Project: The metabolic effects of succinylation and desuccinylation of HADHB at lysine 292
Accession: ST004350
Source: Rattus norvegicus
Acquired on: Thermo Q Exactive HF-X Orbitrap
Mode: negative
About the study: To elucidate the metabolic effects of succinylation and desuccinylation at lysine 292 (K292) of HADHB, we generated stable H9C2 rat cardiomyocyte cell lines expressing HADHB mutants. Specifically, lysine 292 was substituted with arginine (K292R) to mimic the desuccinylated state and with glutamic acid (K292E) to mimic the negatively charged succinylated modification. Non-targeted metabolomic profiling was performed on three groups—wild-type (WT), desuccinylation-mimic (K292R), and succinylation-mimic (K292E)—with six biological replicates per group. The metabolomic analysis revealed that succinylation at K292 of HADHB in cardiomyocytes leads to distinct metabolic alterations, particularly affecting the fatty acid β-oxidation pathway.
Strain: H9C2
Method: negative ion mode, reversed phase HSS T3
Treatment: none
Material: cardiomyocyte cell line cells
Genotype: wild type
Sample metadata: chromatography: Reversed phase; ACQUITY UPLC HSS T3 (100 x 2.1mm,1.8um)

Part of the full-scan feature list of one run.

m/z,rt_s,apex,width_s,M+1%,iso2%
83.0240,3,6.9e6,20,-,-
87.0077,23,1.2e7,23,-,-
78.9582,29,7.8e6,3,-,-
141.0155,39,9.6e8,4,5,1
305.0222,39,2.8e8,4,10,2
387.0268,39,2.3e8,4,11,2
223.0185,39,2.1e8,4,7,1
469.0263,39,1.6e8,4,14,4
551.0298,39,1.2e8,4,16,-
633.0355,39,9.1e7,4,19,4
715.0352,39,7.3e7,4,21,6
797.0432,39,4.4e7,4,20,-
879.0385,39,3.0e7,3,19,-
484.9994,39,9.3e6,4,-,-
320.9957,39,8.6e6,4,-,-
567.0021,39,8.2e6,4,-,-
649.0100,39,7.3e6,3,-,-
289.0085,40,3.6e7,2,-,-
353.0046,40,1.6e7,2,-,-
96.9589,41,4.9e8,3,-,-
402.9938,41,1.3e8,3,10,-
282.9591,41,4.7e7,3,-,-
178.9621,41,4.3e7,4,-,-
200.9446,41,2.9e7,3,-,-
446.9581,41,2.0e7,2,-,-
96.9686,41,2.7e9,3,-,-
78.9580,41,5.1e8,3,-,-
178.9716,41,2.2e8,3,-,-
273.0378,41,6.6e7,3,-,-
260.9753,41,5.3e7,3,-,-
132.0294,41,3.1e7,2,-,-
156.9898,41,2.0e7,4,-,-
154.9273,42,1.5e8,3,-,-
116.9710,42,9.7e7,4,-,-
156.9244,42,4.9e7,3,-,-
118.9682,42,3.8e7,3,-,-
270.8447,43,3.7e7,7,-,-
212.8854,43,3.6e7,2,-,-
272.8417,43,3.6e7,7,-,-
214.8833,43,2.3e7,2,-,-
352.7801,43,2.2e7,13,-,-
350.7823,43,1.6e7,2,-,-
468.6985,43,1.5e7,13,-,-
292.8277,43,1.4e7,3,-,-
354.7774,43,1.1e7,2,-,-
274.8386,43,1.0e7,8,-,-
328.8032,44,1.8e7,14,-,-
390.7564,44,1.4e7,7,-,-
266.8041,45,1.1e8,7,-,-
326.7584,45,7.1e7,6,-,-
328.7554,45,5.5e7,6,-,-
324.7608,45,3.3e7,6,-,-
284.7753,45,2.9e7,6,-,-
286.7719,45,2.0e7,6,-,-
558.5941,45,1.7e7,6,-,-
342.7327,45,1.7e7,5,-,-
576.5644,45,1.3e7,6,-,-
564.5823,45,1.2e7,6,-,-
344.7306,45,1.2e7,6,-,-
214.8360,45,1.2e7,7,-,-
578.5599,45,1.0e7,7,-,-
460.6461,45,9.3e6,7,-,-
402.6878,45,9.0e6,5,-,-
224.8189,45,8.7e6,6,-,-
794.4161,45,8.5e6,5,-,-
574.5608,45,8.5e6,4,-,-
812.3947,45,8.3e6,4,-,-
792.4251,45,8.1e6,4,-,-
518.6027,45,8.1e6,7,-,-
288.7684,45,8.0e6,5,-,-
458.6525,45,7.6e6,7,-,-
346.7282,45,7.3e6,5,-,-
620.5436,45,7.3e6,4,-,-
340.7355,45,7.0e6,5,-,-
92.9268,46,1.1e9,10,-,-
94.9238,46,7.3e8,15,-,-
268.8010,46,1.8e8,7,-,-
150.8854,46,1.4e8,14,-,-
152.8827,46,1.4e8,14,-,-
96.9209,46,1.2e8,14,-,-
270.7971,46,1.2e8,7,-,-
210.8412,46,9.8e7,7,-,-
208.8441,46,7.9e7,7,-,-
154.8797,46,5.0e7,14,-,-
212.8387,46,4.9e7,7,-,-
272.7934,46,3.6e7,7,-,-
560.5923,46,2.6e7,6,10,86
384.7160,46,2.4e7,7,-,-
295.0484,46,2.4e7,4,-,-
386.7127,46,2.3e7,7,-,-
330.7517,46,2.2e7,6,-,-
502.6324,46,2.1e7,7,20,75
282.7765,46,1.9e7,5,-,-
500.6356,46,1.5e7,13,-,-
446.6705,46,1.5e7,13,-,-
388.7125,46,1.4e7,7,-,-
226.8152,46,1.1e7,7,-,-
506.6239,46,1.0e7,6,-,-
400.6902,46,9.3e6,6,-,-
297.0472,46,9.1e6,4,-,-
225.9852,46,7.2e6,8,-,-
444.6721,46,2.6e7,7,-,-
108.9009,46,2.3e7,13,-,-
442.6742,46,2.1e7,7,-,-
388.7572,46,2.1e7,7,-,-
110.8976,46,1.6e7,13,-,-
418.1097,46,1.3e7,4,23,41
386.7600,46,1.3e7,7,-,-
332.7983,46,1.2e7,14,-,-
382.7188,46,1.1e7,7,-,-
440.6808,46,9.0e6,7,-,-
330.7998,47,2.1e7,14,-,-
128.0338,48,2.6e7,4,-,-
195.0438,48,1.9e7,3,-,-
306.0745,48,1.8e7,3,-,-
134.0461,48,1.4e7,4,-,-
584.6337,48,9.2e6,13,-,-
191.0184,48,8.0e6,3,-,-
185.9928,48,7.9e6,3,-,-
586.6231,48,7.6e6,12,-,-
302.0648,48,6.9e6,3,-,-
294.8417,49,2.2e7,11,-,-
350.8052,49,2.0e7,12,-,-
468.7161,49,8.1e6,11,-,-
524.6809,49,7.1e6,10,-,-
290.8475,49,3.8e7,11,-,-
348.8065,49,1.5e7,13,-,-
174.9297,49,1.5e7,11,-,-
116.0704,49,1.3e7,4,-,-
408.7630,49,1.1e7,10,-,-
466.7215,49,1.0e7,10,-,-
130.0861,49,7.8e6,7,-,-
526.6700,49,7.2e6,5,-,-
116.9710,50,1.7e8,11,-,-
89.0234,50,1.6e8,5,4,-
118.9682,50,5.9e7,11,-,-
292.8438,50,4.5e7,11,-,-
232.8885,50,2.8e7,11,-,-
146.9815,50,2.7e7,6,-,-
234.8867,50,2.7e7,11,-,-
78.9580,50,2.3e7,7,-,-
176.9272,50,1.0e7,12,-,-
148.9787,50,9.8e6,6,-,-
258.9312,50,9.6e6,5,-,-
236.9309,50,8.2e6,11,-,-
308.8181,50,6.9e6,10,-,-
236.8837,51,8.7e6,11,-,-
352.8027,52,1.2e7,12,-,-
94.9892,52,9.8e6,13,-,-
410.7406,52,8.1e6,5,-,-
412.7348,53,7.6e6,13,-,-
470.6990,53,7.1e6,5,-,-
92.9268,55,8.2e8,5,-,-
314.8919,57,1.9e7,4,-,-
316.8897,57,1.9e7,3,-,-
256.9338,57,1.6e7,3,-,-
374.8506,57,1.1e7,4,-,-
372.8510,57,1.0e7,3,-,-
258.9310,57,9.7e6,3,-,-
141.0155,58,1.8e8,2,4,-
223.0186,58,1.9e7,2,-,-
116.0704,58,1.6e7,3,-,-
198.9746,58,1.5e7,3,-,-
280.9779,58,1.4e7,2,-,-
338.9366,58,1.4e7,2,-,-
119.0337,58,1.4e7,4,-,-
114.0549,58,1.1e7,3,-,-
237.0913,58,7.6e7,4,8,4
124.0061,58,4.9e7,4,-,-
145.0608,58,3.5e7,4,6,-
118.0500,58,2.1e7,4,-,-
139.9834,58,1.8e7,4,-,-
88.0393,58,1.2e7,4,-,-
181.9653,58,8.0e6,7,-,-
215.0323,59,1.2e8,4,6,29
146.0448,59,1.0e8,4,6,-
160.8413,59,6.4e7,4,-,-
162.8382,59,5.5e7,4,-,-
295.0485,59,2.2e7,5,12,38
164.8349,59,2.1e7,5,-,-
132.0289,59,1.3e7,4,-,-
130.0609,59,6.9e6,4,-,-
94.9238,60,2.3e8,8,-,-
78.9580,60,7.2e7,4,-,-
197.8069,60,2.0e7,9,-,-
418.1099,60,1.7e7,6,14,37
330.7998,60,1.7e7,8,-,-
204.0036,60,1.0e7,5,-,-
388.7577,60,9.9e6,8,-,-
195.0512,60,8.3e6,4,-,-
256.0593,60,7.6e6,5,-,-
154.9273,61,8.9e7,10,-,-
132.9453,61,5.8e7,12,-,-
156.9245,61,3.1e7,10,-,-
212.8855,61,2.6e7,9,-,-
270.8450,61,2.1e7,8,-,-
272.8417,61,2.1e7,8,-,-
134.9423,61,2.1e7,11,-,-
214.8833,61,1.7e7,9,-,-
195.8100,61,1.5e7,8,-,-
